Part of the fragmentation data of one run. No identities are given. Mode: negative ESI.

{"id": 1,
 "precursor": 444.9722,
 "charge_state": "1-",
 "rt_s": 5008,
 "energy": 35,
 "peak_list": [[381.0841, 100], [316.1418, 3]]}

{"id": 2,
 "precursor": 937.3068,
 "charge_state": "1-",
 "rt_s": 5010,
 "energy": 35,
 "peak_list": [[799.2194, 100], [487.3909, 3]]}

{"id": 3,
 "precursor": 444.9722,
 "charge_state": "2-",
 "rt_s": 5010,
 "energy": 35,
 "peak_list": [[381.1109, 100], [316.2096, 2]]}

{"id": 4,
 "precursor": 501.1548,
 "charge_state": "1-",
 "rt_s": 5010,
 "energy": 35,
 "peak_list": [[382.1149, 100], [381.1410, 81]]}

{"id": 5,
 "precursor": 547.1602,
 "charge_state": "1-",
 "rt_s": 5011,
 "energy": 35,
 "peak_list": [[532.8832, 31], [531.0571, 18], [529.5483, 100], [528.9290, 13], [525.5894, 26], [519.3826, 79], [511.5270, 40], [504.0777, 17], [503.3398, 58], [502.4288, 27], [501.6037, 87], [500.9072, 36], [487.3356, 9], [479.1396, 9], [474.3317, 15], [472.8846, 19], [468.2324, 23], [462.8171, 40], [457.2707, 59], [441.4626, 30], [431.3979, 16], [419.6507, 28], [415.2708, 14], [393.4076, 20], [369.4193, 29], [316.9453, 14], [246.3109, 13], [233.2053, 40]]}

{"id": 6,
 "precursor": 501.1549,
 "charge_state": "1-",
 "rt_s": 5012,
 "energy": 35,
 "peak_list": [[382.2330, 73], [381.0682, 100], [305.3109, 5]]}

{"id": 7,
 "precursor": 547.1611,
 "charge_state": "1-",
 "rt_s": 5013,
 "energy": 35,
 "peak_list": [[532.4529, 7], [531.2911, 20], [529.5229, 48], [528.7475, 20], [511.5391, 15], [503.1546, 70], [501.2859, 100], [490.7465, 11], [489.1701, 3], [485.2538, 4], [478.3929, 18], [463.2463, 6], [460.9318, 4], [424.3972, 11], [419.3186, 24], [415.9937, 10], [403.1980, 11], [381.1229, 4], [360.1838, 3], [354.2126, 5], [347.1120, 9], [338.9708, 4], [315.2133, 3], [254.1512, 7], [241.2649, 5], [205.2036, 8], [198.9635, 7], [162.8886, 9]]}

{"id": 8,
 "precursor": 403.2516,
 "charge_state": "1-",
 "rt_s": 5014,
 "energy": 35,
 "peak_list": [[386.1487, 3], [385.1463, 34], [359.3328, 18], [357.3599, 100], [356.6909, 10], [339.3452, 100], [331.3830, 2], [255.2135, 2], [224.0314, 2]]}

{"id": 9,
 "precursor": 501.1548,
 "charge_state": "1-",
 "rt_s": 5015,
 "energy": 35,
 "peak_list": [[456.1980, 3], [382.2035, 100], [381.1436, 90], [305.3728, 5]]}

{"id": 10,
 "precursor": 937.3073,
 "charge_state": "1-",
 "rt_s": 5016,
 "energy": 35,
 "peak_list": [[920.4379, 2], [894.9622, 3], [893.0580, 5], [886.7298, 2], [876.5798, 3], [868.6099, 7], [818.3166, 4], [817.4954, 3], [808.2770, 7], [800.2587, 100], [799.2868, 38], [791.7733, 2], [782.4411, 2], [774.1147, 4], [763.7642, 3], [488.2228, 5]]}

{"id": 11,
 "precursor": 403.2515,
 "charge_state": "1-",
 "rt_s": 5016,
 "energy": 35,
 "peak_list": [[387.2423, 8], [385.3482, 36], [359.2279, 17], [357.2279, 100], [347.1230, 5], [339.3777, 80], [333.1570, 3], [325.2997, 2], [321.3740, 2], [319.0192, 3], [311.3434, 4], [296.9579, 3], [276.3434, 2], [239.0757, 4], [222.9574, 6], [221.1617, 2], [209.0743, 4], [186.7945, 2], [163.1261, 2]]}

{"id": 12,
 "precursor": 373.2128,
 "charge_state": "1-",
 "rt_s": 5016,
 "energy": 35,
 "peak_list": [[357.1032, 7], [355.1563, 46], [345.3016, 3], [329.6860, 3], [329.0599, 5], [327.1403, 100], [311.2746, 9], [288.2800, 4], [249.1339, 2], [229.2531, 4], [193.2009, 2]]}

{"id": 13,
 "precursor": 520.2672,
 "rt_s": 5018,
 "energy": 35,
 "peak_list": [[502.4866, 5], [501.3582, 13], [484.2198, 4], [483.5135, 2], [474.5289, 3], [473.8849, 3], [433.3837, 100], [281.3204, 7], [280.3041, 23], [279.2502, 13], [152.9637, 7]]}

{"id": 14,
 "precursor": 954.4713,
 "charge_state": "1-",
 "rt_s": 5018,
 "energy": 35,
 "peak_list": [[937.6744, 7], [936.3304, 43], [927.3210, 7], [911.0119, 10], [910.3849, 88], [895.7581, 7], [892.7191, 15], [885.4611, 9], [879.7139, 9], [866.6127, 9], [830.6314, 11], [816.4974, 16], [790.5840, 7], [788.0201, 6], [763.6650, 13], [712.2822, 100], [696.0859, 8], [662.7109, 6], [645.3013, 19], [624.5020, 6], [601.5415, 6], [518.8826, 12], [516.3997, 9], [470.4214, 6], [362.0822, 9], [359.2846, 11], [308.1380, 73], [306.0797, 8]]}

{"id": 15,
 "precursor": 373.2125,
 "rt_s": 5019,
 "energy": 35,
 "peak_list": [[357.1715, 7], [356.3054, 7], [354.7901, 10], [345.4032, 4], [343.3845, 3], [341.3911, 5], [337.3011, 5], [336.2084, 3], [329.1077, 8], [327.2916, 100], [313.9261, 3], [301.2711, 3], [245.0362, 4], [216.9297, 2], [152.0195, 5]]}

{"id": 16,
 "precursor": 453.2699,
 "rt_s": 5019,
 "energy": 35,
 "peak_list": [[435.1908, 7], [407.9684, 2], [407.3446, 100], [255.0452, 2]]}

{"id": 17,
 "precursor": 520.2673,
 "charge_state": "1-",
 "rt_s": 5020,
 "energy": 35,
 "peak_list": [[502.5313, 5], [501.4322, 5], [482.3610, 2], [433.3704, 100], [280.2901, 16], [153.0062, 10]]}

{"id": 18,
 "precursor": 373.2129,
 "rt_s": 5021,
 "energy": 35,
 "peak_list": [[358.6568, 5], [357.1216, 7], [355.2397, 51], [346.3708, 2], [339.2836, 5], [329.1703, 9], [327.2931, 100], [313.3112, 4], [290.2911, 2], [195.1290, 2], [150.0212, 2]]}

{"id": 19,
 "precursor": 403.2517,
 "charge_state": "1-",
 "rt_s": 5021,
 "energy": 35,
 "peak_list": [[388.0512, 3], [387.4486, 20], [385.8904, 3], [385.2505, 23], [373.4375, 4], [371.4047, 2], [369.4214, 3], [367.0847, 3], [360.2339, 4], [359.3743, 31], [357.0993, 100], [339.4002, 54], [338.7971, 10], [331.1885, 4], [327.3804, 2], [317.0333, 3], [288.3568, 2], [283.2080, 3], [277.1297, 2], [261.2941, 4], [259.1110, 2], [246.9690, 3], [241.0528, 3]]}

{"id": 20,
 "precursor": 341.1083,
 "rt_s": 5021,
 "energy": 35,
 "peak_list": [[325.3541, 17], [323.3528, 100], [322.3089, 16], [313.2855, 12], [298.1636, 5], [296.9966, 18], [295.0655, 13], [287.1761, 4], [285.3541, 4], [281.0967, 2], [269.1868, 2], [251.2136, 2], [229.1825, 2], [227.0638, 3], [215.2429, 4], [209.1411, 4], [207.1190, 6], [189.0912, 5], [178.9743, 52], [161.0617, 9], [143.0616, 12], [130.8587, 3], [128.8967, 3], [118.9252, 11], [113.0728, 10], [101.0255, 6]]}

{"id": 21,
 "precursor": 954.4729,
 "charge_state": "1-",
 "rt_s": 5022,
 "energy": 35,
 "peak_list": [[938.3628, 12], [910.6164, 100], [909.0411, 11], [892.5005, 20], [876.7205, 10], [816.3595, 12], [762.7339, 12], [734.7480, 6], [729.6412, 6], [712.3653, 61], [694.3734, 17], [680.6563, 8], [668.4507, 10], [663.3452, 10], [653.1813, 5], [645.4384, 34], [642.7013, 9], [637.5278, 10], [624.5089, 10], [601.3945, 6], [586.3699, 7], [550.2493, 9], [506.5370, 16], [489.8045, 13], [479.2250, 15], [403.2923, 11], [371.2981, 17], [308.2570, 68]]}

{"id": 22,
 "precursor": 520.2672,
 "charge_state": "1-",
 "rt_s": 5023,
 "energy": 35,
 "peak_list": [[501.4487, 4], [433.2990, 100], [281.2888, 2], [280.3216, 8], [153.0309, 7]]}

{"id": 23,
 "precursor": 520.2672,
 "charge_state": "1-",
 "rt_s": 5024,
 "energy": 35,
 "peak_list": [[505.7908, 2], [503.5941, 9], [502.4699, 7], [485.1323, 3], [475.1184, 4], [434.3895, 100], [433.2893, 32], [152.9130, 9]]}

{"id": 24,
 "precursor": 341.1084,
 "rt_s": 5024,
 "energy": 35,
 "peak_list": [[325.3760, 21], [324.3735, 5], [323.3359, 100], [322.3343, 18], [321.0016, 4], [313.2673, 4], [311.3193, 4], [297.2711, 22], [295.1312, 14], [284.9406, 3], [281.2514, 3], [209.1390, 5], [189.0663, 12], [179.0067, 83], [161.0278, 18], [148.8760, 6], [143.0485, 14], [131.0960, 6], [113.0640, 9], [100.9462, 4]]}

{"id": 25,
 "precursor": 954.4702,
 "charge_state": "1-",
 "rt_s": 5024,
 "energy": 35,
 "peak_list": [[922.6085, 24], [910.7543, 56], [910.1317, 10], [896.7052, 5], [892.6420, 17], [848.5056, 6], [834.1572, 13], [830.6245, 9], [818.7280, 5], [816.5294, 6], [810.8384, 13], [802.6376, 15], [780.1772, 10], [775.8788, 6], [766.6094, 8], [713.5396, 5], [712.3632, 100], [694.5838, 17], [663.4858, 9], [645.5014, 10], [622.5488, 8], [609.1342, 20], [601.6495, 16], [498.1250, 9], [448.5471, 7], [403.4636, 8], [308.1808, 80], [290.1970, 8]]}

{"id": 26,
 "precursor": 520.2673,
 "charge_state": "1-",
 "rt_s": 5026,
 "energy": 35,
 "peak_list": [[503.3915, 3], [475.3206, 2], [467.3375, 3], [434.3164, 100], [433.3582, 27], [152.9811, 7]]}

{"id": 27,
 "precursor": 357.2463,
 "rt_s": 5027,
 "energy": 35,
 "peak_list": [[341.1311, 8], [339.3481, 100], [323.3617, 22], [315.2243, 3], [313.3636, 4], [285.2781, 5], [273.3074, 3], [271.1955, 4], [257.1431, 4], [243.2270, 2], [241.1678, 3], [229.2048, 3], [215.2126, 3], [213.1512, 2], [201.0438, 3]]}

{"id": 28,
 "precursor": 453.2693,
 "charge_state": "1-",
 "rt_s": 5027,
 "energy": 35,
 "peak_list": [[434.9652, 6], [407.4442, 100], [255.2278, 7]]}

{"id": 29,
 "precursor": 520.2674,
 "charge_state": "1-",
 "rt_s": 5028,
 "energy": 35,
 "peak_list": [[503.4529, 4], [475.2454, 2], [434.2858, 100], [433.2958, 28], [153.0096, 12]]}

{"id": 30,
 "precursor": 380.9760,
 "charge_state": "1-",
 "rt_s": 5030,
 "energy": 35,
 "peak_list": [[366.2019, 27], [363.2194, 100], [362.2340, 34], [361.1179, 9], [353.2471, 29], [351.2588, 9], [345.3683, 26], [339.3700, 14], [337.2300, 97], [323.2832, 11], [321.0655, 26], [320.2899, 9], [319.3639, 11], [313.2063, 14], [295.2969, 10], [294.3593, 15], [282.2868, 19], [276.8798, 10], [261.1289, 28], [257.1457, 18], [246.9423, 16], [231.1070, 47], [216.9328, 76], [185.0824, 30], [183.0189, 10], [169.0119, 19], [154.9268, 17], [123.9244, 18]]}

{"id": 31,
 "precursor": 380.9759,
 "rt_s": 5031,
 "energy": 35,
 "peak_list": [[366.2051, 8], [362.3696, 63], [361.0964, 57], [352.2243, 24], [349.1747, 10], [348.3387, 23], [345.3322, 36], [341.0658, 11], [339.0837, 14], [337.2061, 75], [336.2644, 31], [335.2960, 39], [331.1609, 14], [321.2957, 60], [308.3700, 11], [296.8578, 8], [272.1215, 9], [261.2111, 35], [230.9790, 49], [218.1511, 7], [217.0299, 100], [191.0438, 11], [185.2357, 27], [182.7758, 7], [168.9744, 13], [140.0566, 9], [128.9788, 12], [119.0404, 39]]}

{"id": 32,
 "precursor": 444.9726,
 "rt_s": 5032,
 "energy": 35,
 "peak_list": [[399.3664, 3], [381.1352, 100], [316.0641, 7]]}

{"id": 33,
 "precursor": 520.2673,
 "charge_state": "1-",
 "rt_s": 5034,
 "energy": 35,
 "peak_list": [[486.2770, 4], [478.4567, 3], [435.2817, 100], [434.3844, 38], [433.2283, 17], [172.0255, 2], [154.9850, 3], [152.9343, 7]]}

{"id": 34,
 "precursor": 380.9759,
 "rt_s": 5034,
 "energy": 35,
 "peak_list": [[364.0187, 27], [363.2277, 100], [362.0901, 24], [361.0979, 16], [353.3554, 30], [348.1523, 11], [345.3095, 12], [341.3018, 12], [339.1648, 13], [337.1183, 59], [335.0482, 45], [323.0308, 11], [320.9014, 26], [309.2170, 13], [300.2534, 28], [275.1516, 21], [271.1989, 11], [268.0884, 18], [267.0252, 15], [265.1452, 22], [261.0348, 15], [257.1164, 22], [238.8584, 14], [231.0059, 53], [216.9685, 73], [169.0209, 32], [139.0495, 11], [119.0136, 19]]}

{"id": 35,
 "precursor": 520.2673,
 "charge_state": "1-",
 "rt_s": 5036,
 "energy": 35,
 "peak_list": [[468.2413, 4], [435.3900, 100], [434.3591, 51], [433.3031, 19], [152.9551, 6]]}

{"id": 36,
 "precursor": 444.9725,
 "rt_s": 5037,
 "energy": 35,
 "peak_list": [[401.4033, 4], [399.2022, 3], [381.0298, 100], [316.1373, 7], [272.2242, 2]]}

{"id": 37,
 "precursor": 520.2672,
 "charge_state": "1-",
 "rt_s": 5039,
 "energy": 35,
 "peak_list": [[503.6703, 3], [486.0826, 3], [435.2937, 100], [434.3168, 50], [433.3160, 13], [152.9376, 9]]}

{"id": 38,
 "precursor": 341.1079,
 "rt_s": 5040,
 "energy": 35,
 "peak_list": [[325.3368, 27], [323.3466, 100], [322.2078, 30], [321.2248, 3], [313.2502, 4], [297.2870, 18], [295.3430, 4], [280.9813, 4], [277.2983, 3], [257.2306, 3], [244.2236, 3], [241.2924, 3], [234.1112, 2], [207.0544, 8], [203.1053, 4], [190.1904, 5], [189.2314, 20], [178.9660, 47], [160.8474, 12], [152.8760, 3], [148.9729, 4], [142.8203, 7], [118.9246, 10], [113.0818, 3], [100.9310, 3]]}

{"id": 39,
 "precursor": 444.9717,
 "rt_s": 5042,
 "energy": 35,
 "peak_list": [[427.3808, 5], [401.3848, 5], [399.2635, 3], [381.1317, 100], [317.3362, 4], [316.1758, 10], [272.3354, 2]]}

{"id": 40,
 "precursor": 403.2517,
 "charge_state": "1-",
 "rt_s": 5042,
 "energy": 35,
 "peak_list": [[388.3513, 6], [387.4108, 8], [385.3580, 55], [376.1302, 2], [371.2061, 3], [367.2774, 2], [359.2848, 23], [357.1976, 100], [341.2379, 4], [339.3413, 52], [333.2526, 3], [323.1528, 11], [290.0549, 3], [281.1863, 3], [245.0970, 3]]}

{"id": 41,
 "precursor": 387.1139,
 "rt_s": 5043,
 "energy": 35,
 "peak_list": [[372.3415, 8], [371.3596, 28], [369.4059, 9], [367.1977, 3], [355.3652, 4], [344.2800, 3], [343.1376, 4], [341.1345, 100], [328.0251, 4], [327.2636, 3], [313.3234, 8], [297.2645, 2], [286.2621, 4], [247.1342, 3], [178.9780, 3]]}

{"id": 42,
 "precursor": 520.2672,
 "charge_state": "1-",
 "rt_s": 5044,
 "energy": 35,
 "peak_list": [[433.3314, 100], [152.9848, 9]]}

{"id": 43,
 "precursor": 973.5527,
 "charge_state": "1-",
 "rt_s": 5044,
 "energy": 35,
 "peak_list": [[951.8222, 95], [910.8510, 42], [851.0415, 91], [841.1000, 66], [835.4630, 34], [831.5629, 25], [744.5582, 54], [631.4017, 100], [621.3688, 59], [520.1586, 44], [453.5522, 58], [452.3313, 65]]}

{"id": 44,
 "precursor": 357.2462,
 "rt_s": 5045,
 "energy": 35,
 "peak_list": [[341.2537, 9], [339.2680, 100], [323.2310, 22], [315.3229, 4], [313.3724, 5], [311.1084, 4], [299.2206, 4], [297.2721, 3], [287.2546, 3], [285.3078, 7], [259.2734, 2], [257.1252, 6], [255.1700, 2], [243.2944, 3], [241.2868, 2], [229.0805, 4], [215.1869, 2], [201.1389, 2], [199.0732, 2], [187.2389, 3], [185.2278, 2]]}

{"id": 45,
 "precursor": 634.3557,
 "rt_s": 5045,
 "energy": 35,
 "peak_list": [[626.0702, 3], [616.3635, 100], [606.3659, 12], [598.2170, 16], [589.1629, 14], [588.2792, 79], [586.4135, 5], [574.5264, 29], [554.3347, 6], [540.1874, 7], [536.5229, 38], [501.2634, 8], [498.0481, 7], [496.3654, 11], [471.3227, 39], [452.4326, 31], [406.2878, 8], [395.0975, 5], [381.3442, 4], [369.0892, 16], [327.0937, 6], [298.9617, 34], [252.1689, 4], [249.1780, 13], [179.0880, 7]]}

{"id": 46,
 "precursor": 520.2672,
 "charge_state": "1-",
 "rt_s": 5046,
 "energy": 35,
 "peak_list": [[433.3633, 100], [153.0080, 8]]}

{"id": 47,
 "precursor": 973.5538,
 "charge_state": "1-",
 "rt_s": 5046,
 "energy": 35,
 "peak_list": [[960.7796, 81], [958.9927, 61], [955.4230, 31], [913.4871, 31], [845.1907, 88], [834.9915, 20], [821.1109, 64], [811.4762, 25], [803.3675, 100], [789.0518, 25], [781.2245, 46], [777.4660, 20], [612.1364, 16], [575.9678, 57], [534.3891, 43], [487.4094, 19], [453.4630, 83], [452.3212, 92], [402.1768, 43]]}

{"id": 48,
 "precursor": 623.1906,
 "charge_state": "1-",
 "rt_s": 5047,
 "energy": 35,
 "peak_list": [[579.1201, 6], [576.5773, 3], [503.1252, 100], [459.2763, 26], [339.2665, 4]]}

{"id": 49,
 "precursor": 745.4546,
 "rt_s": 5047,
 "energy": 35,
 "peak_list": [[727.5736, 4], [722.7901, 4], [717.3492, 4], [701.4772, 100], [684.5614, 4], [680.9251, 9], [640.8091, 4], [620.7831, 3], [618.5618, 18], [612.6794, 4], [601.6124, 2], [599.6103, 2], [581.3613, 5], [573.8145, 5], [571.3859, 5], [562.5063, 2], [549.7104, 3], [547.6818, 4], [545.2509, 3], [521.4910, 2], [499.2048, 3], [492.5574, 35], [490.4536, 22], [463.2952, 2], [439.3104, 3], [426.4208, 2], [395.0916, 3]]}

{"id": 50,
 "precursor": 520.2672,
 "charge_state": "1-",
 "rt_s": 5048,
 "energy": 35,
 "peak_list": [[433.3062, 100], [152.9378, 10]]}

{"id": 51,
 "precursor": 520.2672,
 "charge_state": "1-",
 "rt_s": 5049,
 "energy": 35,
 "peak_list": [[434.2905, 100], [433.3260, 43], [152.9976, 10]]}

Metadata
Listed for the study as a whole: Petroselinum crispum, blank sample
Acquired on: LTQ-FT (Thermo Fisher Scientific)
This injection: organism: Petroselinum crispum; tissue: root; treatment: cultivation shelf grown, 34S labeled
Data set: LC-MS analysis of parsley
